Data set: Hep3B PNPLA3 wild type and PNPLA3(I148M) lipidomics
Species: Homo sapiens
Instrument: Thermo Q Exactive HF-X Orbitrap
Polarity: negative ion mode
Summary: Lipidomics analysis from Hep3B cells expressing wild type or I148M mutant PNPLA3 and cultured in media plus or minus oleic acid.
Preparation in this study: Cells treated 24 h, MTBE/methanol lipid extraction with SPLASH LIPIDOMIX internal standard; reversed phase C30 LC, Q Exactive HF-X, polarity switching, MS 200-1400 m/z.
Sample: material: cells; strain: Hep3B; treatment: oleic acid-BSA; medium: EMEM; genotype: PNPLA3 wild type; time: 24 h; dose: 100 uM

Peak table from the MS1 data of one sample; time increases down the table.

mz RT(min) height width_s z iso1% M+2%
214.4330 7.12 5.8e4 10 - - -
409.2048 7.12 4.6e4 9 - - -
399.1840 7.12 4.3e4 8 - - -
791.6127 7.12 4.0e4 7 - - -
430.0688 7.12 4.0e4 7 - - -
1045.0653 7.12 3.8e4 17 - - -
839.6185 7.13 2.2e5 8 1 53 78
232.9862 7.13 2.0e5 12 - - -
726.6449 7.13 1.5e5 70 - - -
368.9613 7.13 9.1e4 10 - - -
283.2642 7.13 8.4e4 8 1 20 -
294.9498 7.13 8.1e4 13 - - -
383.1894 7.13 6.4e4 10 - - -
773.6412 7.13 6.0e4 13 1 55 -
582.8805 7.13 5.0e4 25 - - -
508.8757 7.13 3.9e4 5 - - -
556.8799 7.13 3.8e4 8 - - -
748.6195 7.13 3.7e4 11 - - -
829.5913 7.13 3.5e4 8 1 70 -
735.5816 7.15 2.6e5 75 1 54 41
811.5820 7.15 1.8e5 11 1 51 -
742.6318 7.15 1.6e5 21 1 47 17
309.2798 7.15 1.6e5 6 1 26 -
316.9476 7.15 1.2e5 17 - - -
715.6129 7.15 9.6e4 40 1 42 39
446.9054 7.15 7.8e4 25 - - -
473.2822 7.15 5.3e4 6 - - -
758.5872 7.15 4.7e4 11 1 66 -
425.1998 7.15 4.0e4 7 - - -
362.9415 7.15 3.6e4 10 - - -
407.1686 7.15 3.6e4 11 - - -
250.9643 7.15 3.6e4 22 - - -
481.3322 7.15 3.5e4 10 - - -
378.9182 7.16 1.0e5 19 - - -
514.8926 7.16 7.9e4 20 - - -
300.9752 7.16 6.0e4 11 - - -
498.9178 7.16 3.7e4 9 - - -
212.9644 7.22 4.5e4 97 - - -
593.4058 7.28 7.4e4 8 1 39 -
691.5035 7.37 8.3e4 12 1 35 -
